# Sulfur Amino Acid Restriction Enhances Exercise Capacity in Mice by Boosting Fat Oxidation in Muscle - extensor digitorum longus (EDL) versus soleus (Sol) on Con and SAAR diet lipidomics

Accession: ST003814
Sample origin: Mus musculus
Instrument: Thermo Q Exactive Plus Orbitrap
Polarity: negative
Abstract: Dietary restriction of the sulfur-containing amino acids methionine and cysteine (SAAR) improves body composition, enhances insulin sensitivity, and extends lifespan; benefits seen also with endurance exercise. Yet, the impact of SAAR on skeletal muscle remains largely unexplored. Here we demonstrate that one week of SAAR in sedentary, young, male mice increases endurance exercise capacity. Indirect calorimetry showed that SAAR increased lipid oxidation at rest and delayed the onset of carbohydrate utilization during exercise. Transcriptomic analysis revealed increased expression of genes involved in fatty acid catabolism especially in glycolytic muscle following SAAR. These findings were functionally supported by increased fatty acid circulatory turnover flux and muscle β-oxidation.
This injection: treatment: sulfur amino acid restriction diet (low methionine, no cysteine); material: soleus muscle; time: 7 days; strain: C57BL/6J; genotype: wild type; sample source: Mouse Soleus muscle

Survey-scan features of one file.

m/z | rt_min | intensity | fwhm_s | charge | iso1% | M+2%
749.533 | 13.42 | 9.2e5 | 10 | 1 | 38 | -
826.562 | 13.42 | 6.9e5 | 12 | 1 | 56 | 109
775.619 | 13.42 | 3.8e5 | 29 | 1 | 51 | -
891.550 | 13.42 | 3.5e5 | 15 | 1 | 65 | -
611.452 | 13.42 | 2.9e5 | 10 | - | - | -
757.611 | 13.42 | 2.6e5 | 56 | 1 | 63 | -
799.548 | 13.42 | 2.0e5 | 6 | - | - | -
696.635 | 13.42 | 1.8e5 | 19 | - | - | -
585.502 | 13.42 | 1.8e5 | 14 | - | - | -
834.562 | 13.42 | 1.7e5 | 7 | - | - | -
864.532 | 13.45 | 1.2e6 | 12 | 1 | 56 | 41
874.560 | 13.45 | 9.9e5 | 12 | 1 | 61 | -
762.634 | 13.45 | 4.1e5 | 11 | - | - | -
615.442 | 13.45 | 3.6e5 | 15 | 1 | 43 | 28
535.436 | 13.45 | 3.5e5 | 11 | 1 | 44 | -
565.556 | 13.45 | 3.5e5 | 11 | 1 | 53 | -
814.599 | 13.45 | 2.9e5 | 11 | - | - | -
846.565 | 13.45 | 2.5e5 | 15 | - | - | -
593.515 | 13.45 | 1.9e5 | 14 | - | - | -
751.646 | 13.45 | 1.7e5 | 33 | 1 | 67 | -
747.645 | 13.45 | 1.7e5 | 8 | - | - | -
522.358 | 13.47 | 8.8e5 | 8 | 1 | 35 | -
745.609 | 13.47 | 8.4e5 | 11 | - | - | -
887.734 | 13.47 | 6.0e5 | 14 | - | - | -
677.609 | 13.47 | 4.5e5 | 21 | 1 | 59 | -
489.395 | 13.47 | 3.1e5 | 8 | - | - | -
725.640 | 13.47 | 2.4e5 | 15 | - | - | -
721.640 | 13.47 | 2.0e5 | 43 | - | - | -
220.147 | 13.49 | 1.3e6 | 12 | - | - | -
503.265 | 13.49 | 2.4e5 | 10 | - | - | -
789.633 | 13.49 | 2.2e5 | 10 | - | - | -
655.421 | 13.52 | 9.0e5 | 21 | 1 | 46 | -
813.597 | 13.52 | 6.8e5 | 17 | - | - | -
449.254 | 13.52 | 4.4e5 | 12 | 1 | 32 | -
794.535 | 13.52 | 4.1e5 | 12 | 1 | 46 | -
578.137 | 13.52 | 4.0e5 | 8 | - | - | -
922.579 | 13.52 | 3.9e5 | 12 | 1 | 50 | -
698.308 | 13.52 | 3.8e5 | 21 | 1 | 37 | -
438.078 | 13.52 | 3.0e5 | 10 | - | - | -
580.134 | 13.52 | 2.6e5 | 10 | - | - | -
492.325 | 13.52 | 2.3e5 | 7 | - | - | -
440.075 | 13.52 | 2.1e5 | 7 | - | - | -
867.535 | 13.52 | 2.1e5 | 12 | - | - | -
793.625 | 13.52 | 1.9e5 | 21 | - | - | -
847.568 | 13.52 | 1.8e5 | 18 | - | - | -
737.672 | 13.52 | 1.8e5 | 18 | - | - | -
815.648 | 13.52 | 1.6e5 | 11 | - | - | -
802.534 | 13.54 | 6.4e5 | 8 | 1 | 53 | -
593.551 | 13.54 | 5.8e5 | 10 | 1 | 41 | -
662.327 | 13.54 | 4.3e5 | 8 | 1 | 35 | -
414.374 | 13.54 | 4.1e5 | 10 | 1 | 28 | -
662.477 | 13.54 | 4.1e5 | 10 | 1 | 45 | -
601.426 | 13.54 | 2.6e5 | 15 | 1 | 46 | -
633.583 | 13.54 | 2.2e5 | 29 | 1 | 49 | -
563.395 | 13.54 | 1.9e5 | 11 | - | - | -
536.512 | 13.54 | 1.8e5 | 15 | - | - | -
519.405 | 13.54 | 1.6e5 | 11 | - | - | -
817.630 | 13.54 | 1.5e5 | 17 | - | - | -
639.442 | 13.56 | 6.8e5 | 17 | 1 | 48 | 13
822.528 | 13.56 | 5.6e5 | 10 | 1 | 42 | -
718.613 | 13.56 | 5.2e5 | 55 | - | - | -
786.303 | 13.56 | 1.9e5 | 15 | - | - | -
668.655 | 13.56 | 1.8e5 | 8 | - | - | -
821.553 | 13.56 | 1.8e5 | 8 | - | - | -
627.442 | 13.59 | 8.1e5 | 11 | 1 | 51 | -
766.514 | 13.59 | 7.7e5 | 11 | 1 | 38 | 26
383.353 | 13.59 | 5.4e5 | 15 | 1 | 33 | -
716.524 | 13.59 | 5.0e5 | 12 | 1 | 63 | -
453.395 | 13.59 | 3.5e5 | 10 | - | - | -
451.416 | 13.59 | 3.2e5 | 14 | - | - | -
789.854 | 13.59 | 3.1e5 | 8 | - | - | -
545.478 | 13.59 | 1.8e5 | 29 | - | - | -
892.520 | 13.59 | 1.4e5 | 7 | - | - | -
938.591 | 13.61 | 1.1e6 | 10 | 1 | 58 | 17
748.492 | 13.61 | 8.7e5 | 10 | 1 | 50 | -
757.646 | 13.61 | 5.9e5 | 12 | - | - | -
758.579 | 13.61 | 4.4e5 | 8 | - | - | -
680.317 | 13.61 | 3.3e5 | 8 | - | - | -
924.573 | 13.61 | 2.8e5 | 8 | 1 | 56 | -
793.534 | 13.61 | 2.7e5 | 17 | - | - | -
496.282 | 13.61 | 2.3e5 | 7 | - | - | -
896.540 | 13.61 | 2.1e5 | 10 | - | - | -
944.601 | 13.61 | 1.5e5 | 17 | - | - | -
703.299 | 13.63 | 1.3e6 | 8 | 1 | 36 | -
828.576 | 13.63 | 1.2e6 | 10 | 1 | 51 | 13
676.280 | 13.63 | 1.1e6 | 8 | 1 | 30 | 32
718.482 | 13.63 | 8.8e5 | 11 | 1 | 51 | 17
709.431 | 13.63 | 8.3e5 | 12 | 1 | 49 | 13
312.291 | 13.63 | 7.1e5 | 10 | 1 | 24 | -
640.304 | 13.63 | 4.9e5 | 8 | 1 | 35 | -
288.031 | 13.63 | 4.8e5 | 234 | - | - | -
516.288 | 13.63 | 4.1e5 | 8 | - | - | -
476.276 | 13.63 | 3.0e5 | 10 | - | - | -
733.601 | 13.63 | 2.0e5 | 11 | - | - | -
661.506 | 13.63 | 2.0e5 | 8 | - | - | -
852.576 | 13.65 | 9.2e5 | 12 | 1 | 54 | -
839.619 | 13.65 | 8.4e5 | 14 | 1 | 53 | -
768.496 | 13.65 | 7.9e5 | 17 | 1 | 47 | -
649.614 | 13.65 | 5.3e5 | 14 | 1 | 53 | -
439.379 | 13.65 | 5.2e5 | 10 | 1 | 38 | -
